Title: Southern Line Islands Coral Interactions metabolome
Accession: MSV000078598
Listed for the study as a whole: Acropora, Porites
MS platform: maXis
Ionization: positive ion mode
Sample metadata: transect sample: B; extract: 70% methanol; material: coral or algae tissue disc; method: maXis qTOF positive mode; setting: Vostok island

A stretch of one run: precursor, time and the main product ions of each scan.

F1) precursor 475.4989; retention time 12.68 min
mass|INTENSITY %
475.4995|80
475.4926|100
473.5303|82
473.4585|36
439.9543|30
429.5230|54
419.3268|29
417.4757|42
417.4377|37
415.3581|48
411.9251|30
397.0062|41
387.4116|57
380.3877|31
361.4052|31
334.3108|30
325.1557|34
305.1579|32
277.2878|30
275.2008|36
259.1465|30
249.2928|39
249.2048|30
239.2173|38
209.1627|29
207.2613|35
205.1985|31
197.1657|36
182.1577|31
172.1863|52
161.1559|33
151.1335|33
135.0559|38
121.0357|29
116.0998|31
95.1268|44

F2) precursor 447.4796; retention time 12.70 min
mass|INTENSITY %
447.4854|100
445.5156|34
445.4727|24
402.4751|8
391.3810|8
391.3046|9
390.3563|10
387.4535|13
380.3728|8
379.3564|9
376.3771|11
361.4257|9
361.3840|8
359.4115|12
335.3635|9
331.3803|9
325.1234|9
311.2941|11
309.2990|12
307.3383|9
273.2852|10
269.2462|8
259.2773|9
251.2286|9
249.2510|10
227.0514|9
221.2137|10
217.1823|8
207.2630|8
207.2258|9
190.0716|10
180.0562|8
179.2265|11
179.0634|9
165.1715|9
108.0155|9

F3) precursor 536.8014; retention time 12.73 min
mass|INTENSITY %
534.5823|100
533.5859|74
520.4903|60
495.4850|57
492.7788|50
481.5522|46
479.0090|48
471.4706|47
403.4320|51
391.3942|45
322.3888|44
321.1320|47
291.2865|48
267.2227|45
249.2297|45
227.0539|83
164.1544|45
159.0341|68
153.2011|45
138.1264|51
119.0418|48

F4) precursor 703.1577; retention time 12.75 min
mass|INTENSITY %
701.5558|5
701.0599|7
700.9722|5
700.2959|5
699.9340|7
699.7012|6
660.7637|5
593.5764|6
571.6492|5
571.6064|5
522.8181|8
473.6593|6
471.6902|5
463.4265|5
431.1056|19
396.0298|5
375.4216|6
365.1832|8
364.0930|10
363.0879|53
359.4205|5
349.3224|5
347.4053|5
296.0650|5
295.0665|12
293.2666|5
285.0385|6
253.2523|6
251.2397|6
237.2628|7
231.2399|5
228.0570|6
227.0528|100
159.0322|23
133.9021|6
93.0028|5

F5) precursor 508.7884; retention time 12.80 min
mass|INTENSITY %
508.7932|100
506.7835|17
506.7322|20
506.5562|56
505.7294|11
505.5454|16
495.5146|10
483.3784|11
474.9908|10
465.7212|15
464.7152|16
449.4115|17
447.5020|10
444.4796|10
441.5177|10
433.3664|10
373.4436|10
371.3220|21
310.3430|10
277.2602|15
263.2379|19
249.2063|10
249.1163|10
247.2787|13
239.2137|10
238.9336|11
237.2106|12
234.2615|10
221.2406|10
193.1671|11
179.1844|10
171.0722|10
159.0470|12
159.0294|20
158.1771|14
152.1032|10

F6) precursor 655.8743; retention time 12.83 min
mass|INTENSITY %
653.8575|100
653.8104|45
653.6195|30
653.3652|53
587.6950|35
586.8062|37
555.7532|42
534.4237|35
526.5841|30
517.4523|35
496.7672|32
463.3269|35
453.4275|32
451.4389|33
414.4650|31
401.4675|31
387.3401|29
384.3763|36
373.4233|34
352.3285|30
347.3286|32
337.3082|47
331.3250|32
329.1908|30
305.3658|37
279.2300|31
277.2545|37
247.1941|32
239.2290|37
233.2055|32
227.0437|53
218.2666|34
217.1329|30
217.0127|32
135.0532|41
115.1181|33

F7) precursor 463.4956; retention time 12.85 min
mass|INTENSITY %
463.4900|100
461.5417|27
461.5078|38
461.4593|34
434.6589|14
423.4160|14
405.3898|14
404.2168|14
403.4404|18
403.3644|14
399.4602|14
391.7364|13
373.3752|12
368.3177|13
365.4317|14
348.3535|12
325.2699|12
320.2813|14
317.3741|14
307.3219|12
307.2727|13
301.2927|13
293.2748|12
251.3014|12
237.2084|13
235.2270|12
219.2589|12
219.2088|12
209.1623|14
191.1443|11
127.0875|12
123.1623|12
114.1485|13

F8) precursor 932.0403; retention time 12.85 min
mass|INTENSITY %
929.2012|15
860.1193|13
797.1433|13
720.1558|14
694.1832|19
680.7601|22
661.6033|16
617.5829|14
587.7195|16
585.8006|17
535.6534|13
529.2462|19
523.8174|13
522.8069|100
504.2219|13
494.7721|14
477.2217|17
466.4129|19
448.1157|18
432.4333|13
431.0813|13
406.3964|17
392.3242|16
364.0783|14
361.3792|13
347.3809|16
301.2201|15
295.0547|13
292.2439|17
271.0981|20
227.0422|28
206.2249|15
203.2032|14
183.1715|13
159.0287|13
133.1609|13

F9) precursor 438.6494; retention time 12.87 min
mass|INTENSITY %
438.6520|100
436.4359|16
373.3802|17
371.3943|22
369.3220|19
349.3598|22
342.2568|18
338.3426|17
338.3117|27
337.1245|17
329.3813|17
328.3345|18
318.1250|17
311.2714|33
305.2604|19
301.2914|18
281.2082|18
277.7641|20
277.2932|19
255.1167|17
253.2349|19
241.0261|16
236.2447|19
215.1243|19
193.1586|16
191.1842|23
189.8983|15
165.1534|16
164.9872|20
161.1567|16
123.1345|19
123.0925|17
121.1524|19
121.1096|15
111.1201|16
107.1424|18

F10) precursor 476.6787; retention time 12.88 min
mass|INTENSITY %
476.6812|100
474.5564|15
420.4375|11
407.3750|11
391.4714|10
387.4784|10
343.3654|18
341.2596|10
334.3453|13
306.2140|12
295.2434|11
293.2541|13
291.2057|10
290.2588|10
275.2057|10
271.1824|11
265.2556|10
263.2309|10
261.2220|10
233.2104|11
227.0386|11
223.2459|10
217.1347|11
209.2041|10
207.1593|13
204.1649|10
195.1790|10
193.1662|10
172.1845|10
161.1896|12
151.1341|10
147.1285|13
135.0604|19
133.0287|13
123.0925|20
108.0944|11

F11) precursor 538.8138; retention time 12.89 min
mass|INTENSITY %
538.8124|59
536.8322|52
536.8150|71
536.8035|100
506.7560|26
493.7650|30
492.7512|43
482.7403|29
480.4963|28
475.4961|30
471.3989|26
451.4750|30
445.4568|26
359.2720|27
321.1606|31
318.9208|26
317.1495|32
311.3275|28
277.2893|28
253.2127|26
227.0626|28
227.0395|31
223.1772|27
201.2544|26
201.0349|27
174.0150|27
169.1473|26
163.2125|28
161.0835|26
159.0313|26
139.0905|27

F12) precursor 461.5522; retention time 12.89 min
mass|INTENSITY %
461.5456|92
459.5377|75
459.5040|100
459.4717|88
443.5344|78
441.5029|51
415.4983|54
402.4828|59
389.4153|60
380.0793|60
375.3752|62
374.3963|62
348.3263|52
334.3162|53
333.4142|82
322.3460|51
321.3782|53
293.3033|60
291.3178|76
267.2433|51
266.2161|54
240.1276|51
236.2325|66
229.1881|52
218.1654|54
188.0568|51
183.1378|52
179.1409|61
173.1653|56
165.1611|54
165.1151|53
163.1362|51
159.0286|53
137.1186|67
123.0925|62
110.0860|51

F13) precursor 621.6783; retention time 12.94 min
mass|INTENSITY %
621.6763|100
619.7656|12
619.7030|20
619.6243|17
618.7784|22
604.9156|12
590.0472|12
575.7076|11
553.5515|10
547.6694|10
545.6124|10
533.5449|10
520.7919|15
474.4550|10
472.5059|10
431.0840|11
420.4385|11
415.3400|11
375.4407|10
353.2051|13
353.0393|12
349.3375|10
347.3463|10
337.2999|10
337.0646|13
305.3508|13
304.8015|10
293.9976|10
256.1383|10
236.9489|10
227.0445|34
197.1584|13
135.1031|12
121.1436|10
108.0095|11
51.0738|12

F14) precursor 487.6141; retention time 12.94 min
mass|INTENSITY %
485.5034|52
485.4916|57
473.5233|50
432.5193|40
429.5233|49
425.4859|41
421.4498|46
421.3945|45
419.3739|44
401.4614|46
386.3448|48
369.3602|48
359.3640|46
349.3338|44
333.3670|43
325.8254|49
287.1978|42
281.1147|43
275.2750|40
273.3300|40
270.2454|42
248.1954|49
235.1904|42
231.1869|45
231.0209|46
227.0446|100
215.2090|47
213.1989|42
160.0393|40
155.1320|47
149.1514|40
148.9935|46
147.0996|41

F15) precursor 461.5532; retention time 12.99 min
mass|INTENSITY %
459.5330|100
445.5241|33
443.4247|51
417.4766|33
403.4274|47
399.4728|43
389.4096|52
373.4207|32
371.3867|35
359.4023|34
345.3015|35
341.2375|34
337.3036|66
336.2954|37
333.3779|34
331.3277|71
327.2930|43
319.3530|32
294.2981|34
291.3435|32
289.3269|36
277.2899|60
263.2431|34
249.3099|42
227.0716|35
227.0446|47
205.9835|32
201.1500|39
189.1283|34
163.1439|45
159.0286|32
149.1514|38
147.0441|43
125.1549|38
107.1260|42
107.0848|33

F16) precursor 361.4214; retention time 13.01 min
mass|INTENSITY %
361.4196|60
359.3364|32
327.3254|30
319.2764|33
317.3090|30
314.9061|20
307.0471|11
306.2837|24
305.3404|22
304.3059|35
304.2941|38
303.3056|26
303.2813|29
297.2111|21
293.2916|31
293.2336|27
273.2675|22
265.1714|32
251.2212|17
251.1897|27
227.0427|23
216.1269|19
209.1581|17
205.2357|39
201.1782|32
191.0606|25
182.9467|29
163.1413|34
159.0302|100
152.1835|45
125.1125|26
121.1133|30
120.1314|31
105.0145|45
91.0105|43

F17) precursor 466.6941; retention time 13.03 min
mass|INTENSITY %
466.6918|100
464.5020|6
464.4301|5
463.4977|4
410.4058|4
409.4265|6
406.3672|4
405.3928|5
395.3602|4
361.2721|5
353.3409|5
335.3215|5
331.2922|5
327.2930|6
315.3178|6
306.3081|5
303.2432|6
296.2785|5
295.2173|5
266.2161|5
259.2345|4
249.2093|6
245.2346|5
237.2002|6
235.2606|5
235.2362|5
223.1861|7
203.1990|6
197.8606|5
181.2009|5
175.1776|5
172.1862|6
171.1726|4
125.1081|5
123.0903|10
108.0137|5

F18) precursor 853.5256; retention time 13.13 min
mass|INTENSITY %
853.5210|100
739.9794|22
719.6216|25
717.7060|20
635.1473|31
588.4817|22
587.4722|22
581.0451|21
549.5109|24
522.8219|48
514.2105|25
499.7036|22
498.3830|21
448.0837|33
447.0739|55
431.0893|39
417.2895|26
396.3780|21
391.4512|21
387.4176|22
371.3905|20
347.3648|21
304.2805|23
295.2720|26
295.0546|36
285.2481|25
265.2814|22
243.2714|26
243.0198|25
227.0443|72
209.2185|23
200.9101|31
183.1917|24
161.0809|21
159.0245|25
106.9962|24

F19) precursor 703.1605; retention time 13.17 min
mass|INTENSITY %
431.0939|13
364.0814|4
363.0787|37
295.0611|7
227.0457|100
159.0294|12

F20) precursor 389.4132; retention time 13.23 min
mass|INTENSITY %
389.4116|100
387.4086|37
387.3481|35
382.3489|28
378.8463|22
375.8420|45
369.3220|26
358.3497|38
353.8799|12
330.3465|25
325.3298|12
325.2975|38
317.3374|21
289.2525|47
287.2822|29
283.0269|26
282.0232|17
261.9432|29
261.2478|37
243.1631|35
227.0476|32
223.1921|18
215.0105|24
214.9901|26
195.1401|32
191.0961|30
189.0982|7
173.0187|25
149.0883|37
140.9748|31
132.0159|46
123.0964|48
91.0960|45

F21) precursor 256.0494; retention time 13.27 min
mass|INTENSITY %
240.2850|21
240.2449|25
233.1496|20
229.9783|17
221.9745|22
220.9437|18
216.2352|21
215.9514|26
205.0190|22
204.0000|22
194.1654|16
187.1408|24
187.0015|18
186.1998|19
180.9946|27
177.0090|18
176.0058|23
172.1506|15
171.9937|24
169.0542|15
159.9864|21
158.9938|100
148.9692|18
147.1696|23
142.9789|19
140.9749|96
135.1343|27
125.0413|26
123.1168|27
120.1292|24
118.9823|19
118.9478|25
111.0866|18
105.1124|24
99.0002|20
96.9688|23

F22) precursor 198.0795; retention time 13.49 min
mass|INTENSITY %
195.0706|40
177.0534|61
175.9846|31
175.0465|72
169.0360|12
166.8512|19
161.0784|45
159.0376|42
158.0262|37
157.0283|34
141.0121|30
140.9748|45
139.0129|31
136.9857|27
132.0022|42
129.0044|29
125.0502|31
123.0064|38
120.9991|100
118.0094|32
117.9813|33
117.0255|30
108.9902|37
107.0395|25
96.9766|30

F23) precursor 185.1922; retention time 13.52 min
mass|INTENSITY %
176.9868|27
170.1455|12
157.0443|39
149.0056|55
147.9942|45
139.0271|40
136.9951|35
133.0746|52
129.0098|16
128.9917|32
127.0182|100
120.0246|33
117.0192|41
116.9738|33
114.0090|45
102.9907|47
101.9892|85
99.0000|41
98.0341|55
97.1139|53

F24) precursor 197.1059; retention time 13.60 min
mass|INTENSITY %
178.9865|16
175.0436|52
167.0261|22
163.0956|37
159.0587|40
157.1416|7
157.0286|100
156.0556|14
152.0141|34
151.1025|30
141.0154|34
139.0670|43
139.0208|58
138.9896|29
129.0030|34
122.9976|27
121.9996|7
121.0026|29
119.0257|34
118.9323|11
107.0331|26
105.0227|26
102.0394|28
95.1254|36
88.0910|31
62.0738|34

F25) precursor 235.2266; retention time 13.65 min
mass|INTENSITY %
229.9844|38
199.0118|49
187.0781|14
186.0016|76
184.0117|58
183.9874|36
178.9918|42
176.9551|63
169.0412|57
167.9896|42
167.0055|21
161.9892|16
159.1466|29
155.9487|29
153.0224|69
149.0056|36
136.9741|100
132.9621|33
132.1120|58
121.1502|48
116.9609|61
105.9979|32
105.0023|31
98.0006|53

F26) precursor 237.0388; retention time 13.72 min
mass|INTENSITY %
224.9709|29
201.1556|48
201.0287|43
201.0089|51
198.9933|37
197.0411|51
197.0159|39
195.9891|45
195.0289|36
185.0418|38
183.9847|84
181.9895|49
180.0666|41
173.1680|54
171.0294|46
170.0786|52
165.9704|38
162.0702|30
161.0254|38
160.1199|42
154.9938|40
151.0194|13
148.0281|39
147.1334|48
144.0520|50
136.9770|100
136.1298|48
133.1389|15
128.9465|40
124.0484|40
117.0405|26
116.0154|52
114.0069|39

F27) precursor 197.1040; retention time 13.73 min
mass|INTENSITY %
193.0575|12
192.9607|20
185.0256|9
177.0531|20
175.0427|69
173.9757|19
172.0983|30
168.0309|24
159.0341|49
158.0662|20
157.0285|88
154.9981|26
153.0146|27
143.0310|24
142.0071|28
141.0128|23
140.0031|22
139.0435|21
139.0188|100
138.1110|20
136.9811|26
135.9998|22
135.0173|29
128.1093|26
125.0547|34
123.1058|23
121.0015|30
119.0366|8
117.9835|27
117.0212|46
113.9857|22
111.0257|23
109.9983|23
108.1234|10
107.9909|22
107.0395|38

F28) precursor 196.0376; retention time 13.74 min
mass|INTENSITY %
176.0375|17
175.0443|100
170.9877|17
159.1516|16
159.0437|18
157.0288|43
155.9669|20
141.0410|24
139.0156|25
136.9788|19
134.9944|22
121.0004|44
117.0233|13
80.0039|18
62.9646|10

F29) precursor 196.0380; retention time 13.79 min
mass|INTENSITY %
176.0586|34
175.0460|49
171.0450|34
170.9253|13
169.9975|29
168.1367|30
158.0267|35
157.0327|100
156.9720|17
148.1080|19
139.0090|100
134.9988|47
121.0020|38
105.0125|20
97.9887|30
96.0244|42

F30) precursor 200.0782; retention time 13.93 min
mass|INTENSITY %
193.0575|44
182.1426|44
177.0716|39
175.0460|38
161.9765|36
161.0431|41
159.0387|31
157.0329|39
151.0149|28
141.0481|46
141.0173|45
140.0182|41
139.0169|90
138.9684|38
135.0469|51
134.9942|51
124.0085|52
122.9992|49
122.9645|33
120.9999|64
117.9835|26
117.0212|100
112.9912|44
112.1422|60
101.9932|49
99.9809|24
96.9806|26
